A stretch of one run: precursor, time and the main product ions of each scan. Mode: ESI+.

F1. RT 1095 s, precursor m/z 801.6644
	[184.1274,1.00]
	[545.5408,0.66]
	[503.5101,0.51]
	[489.2346,0.48]
	[521.4177,0.45]
	[471.2431,0.45]
	[783.9341,0.32]
	[572.4610,0.27]
	[491.4467,0.26]
	[586.5032,0.21]
	[482.1768,0.21]
	[471.8227,0.20]
	[519.4588,0.20]
	[773.7687,0.19]
	[339.4030,0.19]
	[268.8635,0.18]
	[283.3221,0.15]
	[397.2224,0.15]
	[463.7654,0.15]
	[747.4193,0.15]
	[533.5806,0.13]
	[573.5898,0.13]
	[483.5081,0.12]
	[527.5961,0.12]
	[499.4974,0.12]
	[237.1385,0.12]
	[463.2290,0.11]
	[534.3191,0.11]

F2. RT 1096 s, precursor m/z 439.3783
	[126.9207,1.00]
	[239.0259,0.82]
	[108.9496,0.47]
	[122.9731,0.33]
	[137.0037,0.19]
	[150.9945,0.12]
	[238.1091,0.11]
	[165.0097,0.09]
	[221.0651,0.09]
	[125.0598,0.08]
	[237.1240,0.06]
	[110.9505,0.06]
	[257.2097,0.05]
	[135.0865,0.04]
	[120.9968,0.04]
	[138.9074,0.03]
	[202.0883,0.03]
	[421.3358,0.03]
	[183.0711,0.03]
	[127.9951,0.03]
	[135.9752,0.02]
	[122.0499,0.02]
	[201.0977,0.02]
	[313.1910,0.02]
	[295.2680,0.02]
	[220.1637,0.02]
	[219.2482,0.02]
	[179.2155,0.02]

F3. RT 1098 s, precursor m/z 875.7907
	[602.4092,1.00]
	[576.4530,0.62]
	[858.6613,0.60]
	[578.5167,0.52]
	[575.3705,0.37]
	[601.4664,0.36]
	[577.4210,0.29]
	[595.3405,0.26]
	[857.6479,0.17]
	[593.5400,0.11]
	[840.7181,0.07]
	[597.5457,0.05]
	[599.3494,0.05]
	[521.4676,0.04]
	[453.5289,0.04]
	[313.3351,0.04]
	[621.2574,0.04]
	[613.6901,0.04]
	[539.5143,0.04]
	[604.5982,0.04]
	[603.6832,0.03]
	[812.7029,0.03]
	[405.3017,0.03]
	[421.3254,0.03]
	[623.3966,0.03]
	[263.2400,0.03]
	[503.5056,0.03]
	[349.3452,0.03]

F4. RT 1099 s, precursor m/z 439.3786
	[126.9215,1.00]
	[239.0882,0.64]
	[108.9399,0.47]
	[122.9989,0.30]
	[137.0143,0.14]
	[151.0445,0.12]
	[124.9301,0.10]
	[237.1901,0.08]
	[221.1760,0.07]
	[165.0371,0.07]
	[110.9896,0.06]
	[135.0471,0.05]
	[120.9223,0.04]
	[257.1918,0.04]
	[295.1927,0.04]
	[135.9981,0.03]
	[220.1926,0.03]
	[139.1038,0.03]
	[202.1337,0.02]
	[219.0276,0.02]
	[211.1710,0.02]
	[179.1832,0.02]
	[421.2066,0.02]
	[197.0467,0.02]
	[149.9952,0.02]
	[149.1888,0.02]
	[110.0041,0.01]
	[183.1531,0.01]

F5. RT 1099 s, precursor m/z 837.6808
	[820.5408,1.00]
	[596.3905,0.21]
	[492.4337,0.19]
	[598.4341,0.17]
	[652.3769,0.16]
	[570.3796,0.16]
	[491.3269,0.15]
	[819.5775,0.14]
	[802.5525,0.14]
	[595.3778,0.12]
	[542.4333,0.11]
	[572.3884,0.11]
	[540.3234,0.11]
	[597.4799,0.10]
	[544.3555,0.10]
	[337.1696,0.09]
	[539.3439,0.09]
	[541.3886,0.09]
	[778.4739,0.07]
	[569.4491,0.07]
	[543.4283,0.07]
	[571.3827,0.06]
	[568.5344,0.06]
	[518.4055,0.05]
	[622.3690,0.05]
	[311.1933,0.05]
	[516.3735,0.05]
	[338.2411,0.04]

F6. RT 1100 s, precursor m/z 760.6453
	[743.4919,1.00]
	[599.4603,0.42]
	[463.3263,0.40]
	[183.9840,0.20]
	[465.3398,0.08]
	[725.4397,0.08]
	[573.5213,0.07]
	[439.3677,0.05]
	[461.2791,0.04]
	[742.8961,0.04]
	[489.4024,0.03]
	[545.4734,0.03]
	[571.3377,0.02]
	[261.1617,0.02]
	[287.1772,0.01]
	[491.3147,0.01]
	[201.0132,0.01]
	[519.4079,0.01]
	[517.3754,0.01]
	[269.1466,0.01]
	[487.3438,0.01]
	[317.1876,0.01]
	[525.5582,0.01]

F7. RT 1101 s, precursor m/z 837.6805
	[820.5541,1.00]
	[596.4034,0.24]
	[492.3458,0.18]
	[652.4359,0.17]
	[491.2944,0.16]
	[598.4200,0.15]
	[570.4441,0.14]
	[572.4017,0.14]
	[819.5920,0.14]
	[544.3943,0.13]
	[569.3724,0.13]
	[802.5602,0.13]
	[540.3710,0.11]
	[571.4257,0.10]
	[539.3220,0.10]
	[542.4147,0.09]
	[595.4020,0.08]
	[597.4384,0.08]
	[543.3668,0.08]
	[541.4283,0.07]
	[311.1593,0.07]
	[337.1803,0.06]
	[778.4913,0.06]
	[516.3342,0.05]
	[568.4713,0.05]
	[622.3411,0.05]
	[338.2831,0.04]
	[566.3982,0.04]

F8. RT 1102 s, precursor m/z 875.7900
	[602.4420,1.00]
	[858.6448,0.76]
	[576.4659,0.61]
	[601.4609,0.48]
	[575.4885,0.36]
	[578.5304,0.35]
	[577.4481,0.34]
	[595.4575,0.19]
	[857.6430,0.14]
	[840.6169,0.10]
	[604.6778,0.07]
	[593.5032,0.07]
	[619.3190,0.06]
	[603.5072,0.05]
	[597.3755,0.04]
	[709.8240,0.03]
	[636.1198,0.03]
	[613.5898,0.03]
	[339.2136,0.03]
	[695.5550,0.03]
	[549.5022,0.02]
	[263.2428,0.02]
	[592.5779,0.02]
	[747.7717,0.02]
	[313.1179,0.02]
	[557.5679,0.02]
	[765.7440,0.02]
	[323.3352,0.02]

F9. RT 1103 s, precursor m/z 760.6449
	[743.4658,1.00]
	[599.4442,0.42]
	[463.3404,0.40]
	[183.9541,0.20]
	[725.4708,0.08]
	[465.3136,0.08]
	[439.4394,0.07]
	[573.4384,0.07]
	[461.2977,0.05]
	[489.3329,0.04]
	[545.4286,0.02]
	[519.4799,0.02]
	[571.4217,0.02]
	[261.0822,0.02]
	[487.2991,0.02]
	[491.5624,0.01]
	[287.1537,0.01]
	[517.3967,0.01]
	[243.1048,0.01]
	[317.2058,0.01]
	[201.1527,0.01]

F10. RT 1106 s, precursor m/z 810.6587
	[184.1154,1.00]
	[751.5549,0.89]
	[465.3217,0.60]
	[793.1909,0.32]
	[543.5353,0.25]
	[489.4078,0.22]
	[793.7816,0.19]
	[511.2722,0.17]
	[623.6769,0.14]
	[630.6086,0.13]
	[595.5412,0.12]
	[649.3134,0.11]
	[711.5295,0.11]
	[212.9044,0.09]
	[554.4431,0.09]
	[311.3527,0.09]
	[552.4020,0.08]
	[541.8299,0.08]
	[463.2179,0.08]
	[571.3099,0.08]
	[473.5649,0.08]
	[541.2276,0.06]
	[649.8419,0.06]
	[273.2923,0.06]
	[529.4298,0.05]
	[201.2047,0.05]
	[524.5236,0.05]
	[513.3696,0.04]

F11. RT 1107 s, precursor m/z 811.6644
	[752.5616,1.00]
	[466.4816,0.76]
	[183.9625,0.76]
	[597.4530,0.69]
	[794.4229,0.49]
	[555.5385,0.39]
	[628.5453,0.27]
	[572.4318,0.26]
	[265.1491,0.26]
	[465.4898,0.22]
	[185.0747,0.19]
	[568.4886,0.17]
	[349.3359,0.17]
	[529.3400,0.16]
	[531.3503,0.14]
	[311.1615,0.14]
	[792.8119,0.12]
	[481.7616,0.11]
	[667.4319,0.11]
	[453.3661,0.10]
	[751.8365,0.09]
	[793.4505,0.09]
	[489.5533,0.09]
	[650.5975,0.09]
	[666.8387,0.09]
	[237.2611,0.09]
	[515.6281,0.08]
	[514.4447,0.07]

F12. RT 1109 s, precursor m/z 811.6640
	[184.1069,1.00]
	[752.3737,0.77]
	[794.5152,0.68]
	[466.3480,0.68]
	[465.3393,0.60]
	[317.2592,0.50]
	[531.3906,0.40]
	[597.5201,0.39]
	[528.1710,0.39]
	[311.1750,0.38]
	[342.3536,0.34]
	[518.7095,0.30]
	[598.4198,0.24]
	[631.5473,0.22]
	[555.4545,0.22]
	[199.2412,0.22]
	[596.3721,0.19]
	[753.0395,0.19]
	[185.0763,0.17]
	[263.2834,0.16]
	[397.3664,0.15]
	[304.9875,0.13]
	[727.2750,0.13]
	[542.6608,0.13]
	[539.3702,0.13]
	[310.0213,0.12]
	[463.3565,0.12]
	[289.0932,0.11]

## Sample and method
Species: Mus musculus
Acquired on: LTQ-FT Thermo Scientific
Study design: Lipid droplets were isolated from hepatocytes of mice that were fed normal chow, fasted, or fed a high-fat diet. Lipidomic profiles of triacylglycerols and phospholipids were compared to see how nutritional stress changes the lipid droplet lipidome.
Method: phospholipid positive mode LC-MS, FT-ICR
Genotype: wild type
Treatment: fasted, normal chow diet
Material: hepatocyte lipid droplets
Project: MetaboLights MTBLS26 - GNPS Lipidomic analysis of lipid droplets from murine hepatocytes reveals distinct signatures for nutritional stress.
